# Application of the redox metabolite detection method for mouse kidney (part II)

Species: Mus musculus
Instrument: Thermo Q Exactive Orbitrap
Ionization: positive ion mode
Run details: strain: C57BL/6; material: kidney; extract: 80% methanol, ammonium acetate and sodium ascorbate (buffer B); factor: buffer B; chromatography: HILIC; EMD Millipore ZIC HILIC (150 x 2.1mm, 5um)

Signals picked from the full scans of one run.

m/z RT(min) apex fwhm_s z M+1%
153.127 13.17 5.1e4 50 - -
218.895 13.17 4.7e4 24 - -
288.195 13.17 4.3e4 44 - -
142.123 13.17 4.2e4 24 - -
396.916 13.17 4.0e4 15 - -
265.179 13.17 3.8e4 20 - -
322.910 13.21 6.9e4 35 - -
236.897 13.21 5.3e4 83 - -
86.060 13.21 4.6e4 15 - -
226.904 13.21 4.3e4 62 - -
125.038 13.21 3.9e4 15 - -
151.625 13.24 1.2e5 22 - -
252.997 13.24 5.7e4 118 - -
220.919 13.24 5.4e4 65 - -
154.086 13.24 4.7e4 221 - -
238.180 13.24 4.0e4 39 - -
266.914 13.24 3.7e4 26 - -
277.180 13.28 5.4e4 207 - -
229.199 13.28 4.7e4 15 - -
340.267 13.28 4.4e4 17 - -
144.102 13.32 6.1e4 31 - -
338.341 13.32 4.5e4 9 - -
201.973 13.32 4.1e4 11 - -
357.249 13.35 2.9e5 24 1 15
189.135 13.35 1.1e5 28 - -
242.161 13.35 6.0e4 22 - -
346.982 13.35 4.2e4 35 - -
355.154 13.35 3.9e4 9 - -
223.063 13.39 4.6e4 52 - -
89.060 13.39 3.7e4 35 - -
136.062 13.43 4.0e5 9 - -
118.086 13.43 3.1e5 9 - -
308.091 13.43 3.0e5 9 - -
170.093 13.43 1.6e5 9 - -
428.037 13.43 1.5e5 9 - -
399.144 13.43 9.9e4 9 - -
202.068 13.43 8.8e4 9 - -
309.165 13.43 5.4e4 15 - -
179.128 13.43 5.0e4 20 - -
225.196 13.43 5.0e4 229 - -
611.184 13.43 4.5e4 39 - -
684.202 13.43 4.5e4 52 - -
73.065 13.43 4.5e4 13 - -
179.064 13.43 4.4e4 37 - -
90.091 13.43 4.3e4 37 - -
109.101 13.43 4.1e4 22 - -
329.218 13.46 8.7e4 22 - -
178.123 13.46 4.3e4 26 - -
400.887 13.50 4.6e4 17 - -
288.195 13.50 3.9e4 17 - -
266.914 13.50 3.9e4 17 - -
416.373 13.50 3.8e4 17 - -
322.910 13.54 7.9e4 108 - -
154.948 13.54 5.2e4 17 - -
352.921 13.54 5.0e4 17 - -
215.164 13.54 4.1e4 22 - -
407.269 13.54 4.1e4 20 - -
338.341 13.54 3.7e4 11 - -
261.192 13.57 4.6e4 20 - -
198.112 13.57 4.3e4 20 - -
340.883 13.57 3.9e4 13 - -
238.898 13.57 3.7e4 17 - -
404.175 13.61 8.7e4 46 - -
319.161 13.61 8.6e4 28 - -
252.134 13.61 6.2e4 17 - -
810.780 13.61 5.9e4 9 - -
347.142 13.68 1.6e5 22 - -
369.124 13.68 4.2e4 13 - -
178.903 13.68 3.8e4 17 - -
223.096 13.68 3.8e4 17 - -
325.160 13.72 4.6e5 22 1 16
192.168 13.72 6.4e4 11 - -
174.001 13.72 6.1e4 17 - -
487.214 13.72 5.6e4 17 - -
346.982 13.72 5.5e4 17 - -
357.283 13.72 4.5e4 28 - -
464.144 13.72 4.4e4 17 - -
810.689 13.75 5.8e4 11 - -
218.895 13.75 4.1e4 39 - -
136.062 13.79 3.8e5 9 - -
118.086 13.79 2.9e5 9 - -
189.160 13.79 2.6e5 9 - -
202.068 13.79 1.6e5 9 - -
250.051 13.79 1.6e5 9 - -
170.093 13.79 1.4e5 9 - -
779.428 13.79 1.3e5 20 - -
428.036 13.79 1.1e5 9 - -
133.097 13.79 7.3e4 11 - -
399.145 13.79 6.5e4 15 - -
244.190 13.79 5.8e4 59 - -
175.119 13.79 4.7e4 15 - -
204.123 13.79 4.4e4 17 - -
102.091 13.79 4.3e4 15 - -
115.095 13.79 3.7e4 41 - -
715.061 13.83 1.3e5 13 - -
779.338 13.83 8.2e4 30 - -
991.741 13.83 5.6e4 9 - -
250.188 13.83 4.8e4 39 - -
714.476 13.86 1.6e5 38 - -
659.825 13.86 1.3e5 12 - -
659.671 13.86 1.1e5 31 - -
779.792 13.86 1.1e5 39 - -
157.170 13.86 9.1e4 76 - -
355.154 13.86 6.6e4 78 - -
244.933 13.86 5.8e4 194 - -
211.169 13.86 4.6e4 28 - -
714.727 13.90 3.4e5 25 - -
714.894 13.90 2.6e5 40 - -
779.702 13.90 1.4e5 26 - -
857.571 13.90 7.5e4 17 - -
140.959 13.90 4.8e4 104 - -
392.287 13.90 4.1e4 97 - -
344.892 13.90 4.0e4 32 - -
714.644 13.93 3.4e5 29 - -
779.519 13.93 1.6e5 30 - -
714.977 13.93 1.4e5 29 - -
933.641 13.93 9.0e4 16 - -
857.470 13.93 5.6e4 14 - -
780.066 13.93 5.2e4 14 - -
104.107 13.97 5.5e5 10 - -
147.076 13.97 2.6e5 7 - -
933.523 13.97 8.5e4 10 - -
307.161 13.97 6.9e4 35 - -
881.662 13.97 6.4e4 45 - -
294.206 13.97 4.6e4 159 - -
399.145 13.97 4.5e4 19 - -
371.315 13.97 4.3e4 19 - -
714.810 14.01 3.0e5 33 - -
659.980 14.01 1.1e5 29 - -
857.268 14.01 6.1e4 9 - -
991.680 14.03 1.0e5 15 - -
857.371 14.03 8.1e4 27 - -
308.886 14.03 4.8e4 92 - -
260.171 14.06 2.4e5 22 1 13
131.090 14.06 1.0e5 22 - -
363.046 14.06 3.8e4 12 - -
779.973 14.06 3.8e4 14 - -
835.363 14.08 9.7e4 12 - -
991.493 14.08 8.2e4 21 2 76
209.075 14.08 6.7e4 21 - -
148.110 14.08 4.1e4 19 - -
714.560 14.11 2.9e5 26 - -
191.077 14.11 2.3e5 22 - -
779.611 14.11 1.7e5 22 - -
129.102 14.11 1.0e5 24 - -
705.140 14.11 9.0e4 28 - -
169.095 14.13 2.7e5 21 - -
231.069 14.13 1.1e5 23 - -
991.741 14.13 1.1e5 13 - -
933.172 14.13 1.0e5 10 - -
177.102 14.13 9.9e4 60 - -
755.615 14.13 6.1e4 12 - -
226.086 14.13 5.1e4 24 - -
210.109 14.13 4.4e4 16 - -
266.914 14.13 4.2e4 172 - -
104.107 14.16 4.2e5 4 - -
933.345 14.16 2.0e5 7 - -
137.103 14.16 1.7e5 24 - -
659.902 14.16 1.0e5 31 - -
225.052 14.16 9.5e4 21 - -
84.081 14.16 6.6e4 16 - -
177.109 14.16 4.3e4 9 - -
353.121 14.16 3.9e4 64 - -
933.463 14.18 9.9e4 35 - -
705.223 14.18 8.9e4 29 - -
881.381 14.18 4.2e4 15 3 194
933.700 14.21 5.8e4 15 - -
704.971 14.21 5.3e4 27 2 81
154.123 14.21 4.4e4 31 - -
705.389 14.23 8.7e4 6 - -
218.186 14.23 4.7e4 51 - -
160.076 14.26 2.7e5 62 - -
659.748 14.26 1.1e5 35 - -
933.404 14.26 8.6e4 27 - -
212.164 14.26 4.9e4 212 - -
123.594 14.26 4.4e4 12 - -
835.205 14.26 3.8e4 28 - -
991.804 14.28 9.2e4 12 - -
769.243 14.28 7.5e4 7 - -
769.151 14.28 7.2e4 19 - -
933.286 14.31 7.8e4 37 - -
933.227 14.31 7.3e4 15 - -
659.593 14.31 6.9e4 34 - -
659.671 14.38 4.1e4 9 - -
991.928 14.41 7.7e4 25 - -
881.492 14.41 6.9e4 15 - -
881.549 14.43 6.1e4 7 - -
137.071 14.48 5.5e5 37 - -
991.678 14.48 9.3e4 9 - -
240.884 14.48 4.4e4 102 - -
162.112 14.51 1.9e5 7 - -
104.107 14.51 1.6e5 7 - -
175.127 14.53 6.9e4 7 - -
659.901 14.56 5.5e4 12 - -
255.097 14.58 3.6e5 40 1 11
138.074 14.58 5.7e4 33 - -
714.393 14.58 4.8e4 16 - -
109.101 14.58 4.8e4 183 - -
416.373 14.58 4.6e4 273 - -
254.175 14.58 4.2e4 352 - -
